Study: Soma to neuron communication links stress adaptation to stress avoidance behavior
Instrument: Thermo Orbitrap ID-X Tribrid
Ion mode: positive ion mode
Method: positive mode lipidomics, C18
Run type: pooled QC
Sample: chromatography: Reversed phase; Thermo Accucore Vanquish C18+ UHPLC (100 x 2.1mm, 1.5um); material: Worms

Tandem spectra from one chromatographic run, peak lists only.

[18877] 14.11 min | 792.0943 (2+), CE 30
184.073 100, 185.077 23, 603.539 13, 445.666 11, 702.921 11, 924.844 10, 579.019 10, 157.315 10

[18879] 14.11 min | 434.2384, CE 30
88.112 100, 350.914 67, 175.774 65, 142.197 65, 127.944 59, 257.639 59, 56.167 57, 52.483 56

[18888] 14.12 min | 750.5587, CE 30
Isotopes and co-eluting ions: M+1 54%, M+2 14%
88.112 100

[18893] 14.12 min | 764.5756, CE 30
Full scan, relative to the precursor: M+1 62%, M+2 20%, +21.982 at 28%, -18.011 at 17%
102.128 100

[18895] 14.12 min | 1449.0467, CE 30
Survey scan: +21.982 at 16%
184.073 100, 184.053 6, 786.601 5, 1230.614 4, 200.762 3

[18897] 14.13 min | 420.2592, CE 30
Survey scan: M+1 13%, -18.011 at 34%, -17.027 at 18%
117.137 100, 88.527 77, 59.483 74, 194.927 71

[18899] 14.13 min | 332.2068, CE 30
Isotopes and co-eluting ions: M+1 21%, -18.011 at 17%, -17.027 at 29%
300.020 100, 145.316 88, 56.249 78, 84.269 77, 81.994 72

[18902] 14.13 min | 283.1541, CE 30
95.479 100, 104.607 98

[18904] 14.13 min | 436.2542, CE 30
149.023 100, 128.088 36, 203.298 34, 413.518 30, 132.647 30, 346.433 29

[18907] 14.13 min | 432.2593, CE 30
88.112 100, 98.118 84, 204.134 74, 97.065 70, 137.098 68

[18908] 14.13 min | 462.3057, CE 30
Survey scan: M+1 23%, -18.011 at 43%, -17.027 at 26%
66.506 100, 316.699 98, 133.045 94, 87.840 89

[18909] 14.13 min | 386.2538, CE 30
88.112 100, 134.135 72, 235.135 70, 60.055 66, 195.806 66, 186.007 63

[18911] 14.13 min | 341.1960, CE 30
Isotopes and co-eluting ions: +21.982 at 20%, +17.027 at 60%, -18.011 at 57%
272.170 100, 198.778 99, 141.004 96, 241.277 96, 134.934 94, 207.898 93, 305.950 93, 309.971 92, 222.134 92, 98.916 91, 123.082 91, 299.922 91, 68.955 90, 123.841 89

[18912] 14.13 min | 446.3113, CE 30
67.260 100, 95.844 100, 169.829 95

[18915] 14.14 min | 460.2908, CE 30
159.066 100, 383.313 66, 142.852 51, 160.919 50, 162.795 50, 62.996 48

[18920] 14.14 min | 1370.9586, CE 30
551.329 100, 607.391 96, 663.454 82, 664.457 73, 608.394 69, 495.266 66, 552.332 54, 496.269 37, 439.204 8, 665.459 5, 609.397 4, 664.313 3, 553.341 3, 708.525 3

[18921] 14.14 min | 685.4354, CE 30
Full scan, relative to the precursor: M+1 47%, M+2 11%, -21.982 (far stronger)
685.435 100, 76.160 6

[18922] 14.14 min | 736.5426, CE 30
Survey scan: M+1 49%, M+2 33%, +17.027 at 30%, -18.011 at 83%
607.389 100, 495.268 99, 551.329 77, 692.111 45, 121.989 44, 159.978 40, 166.015 38, 123.033 37

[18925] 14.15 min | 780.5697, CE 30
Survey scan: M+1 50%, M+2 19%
118.122 100, 184.073 4

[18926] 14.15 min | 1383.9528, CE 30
192.911 100, 336.703 99, 370.432 96, 158.034 94

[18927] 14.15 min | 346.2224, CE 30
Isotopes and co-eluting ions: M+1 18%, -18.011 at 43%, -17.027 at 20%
169.083 100, 337.983 97, 196.881 91, 97.103 86, 164.132 73

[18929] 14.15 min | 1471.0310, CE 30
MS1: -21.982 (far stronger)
808.584 100, 749.508 82, 625.516 82, 750.509 79, 603.534 70, 626.513 53, 480.343 52, 809.600 47, 224.757 42

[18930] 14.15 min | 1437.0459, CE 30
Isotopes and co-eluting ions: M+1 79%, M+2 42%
184.073 100, 228.809 14, 538.142 14, 486.604 13

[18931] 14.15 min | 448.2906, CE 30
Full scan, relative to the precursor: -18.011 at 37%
88.112 100, 79.962 89, 99.044 79, 50.973 79, 392.940 78

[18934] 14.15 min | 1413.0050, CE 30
1323.739 100, 161.911 89, 151.603 85

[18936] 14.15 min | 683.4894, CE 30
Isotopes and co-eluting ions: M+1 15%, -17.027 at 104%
554.338 100, 610.401 94, 497.272 87, 553.335 86, 498.274 80, 666.464 61, 496.270 54, 609.401 41, 552.337 24, 441.209 18, 441.098 9

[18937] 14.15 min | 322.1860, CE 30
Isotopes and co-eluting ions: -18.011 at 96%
154.437 100, 57.950 96, 80.631 87, 310.411 85, 74.473 84, 222.017 84

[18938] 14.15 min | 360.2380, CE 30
81.939 100, 64.722 87, 104.171 87

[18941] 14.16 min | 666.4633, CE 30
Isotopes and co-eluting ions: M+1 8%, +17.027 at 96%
497.272 100, 498.275 90, 554.338 63, 553.335 50, 496.269 42, 610.400 33, 441.210 29, 440.206 18, 442.212 16, 609.397 14, 552.331 12, 666.464 7, 495.266 6, 385.145 5

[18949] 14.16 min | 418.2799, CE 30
153.822 100, 56.965 90, 409.773 85, 158.857 82, 217.922 80, 374.886 74
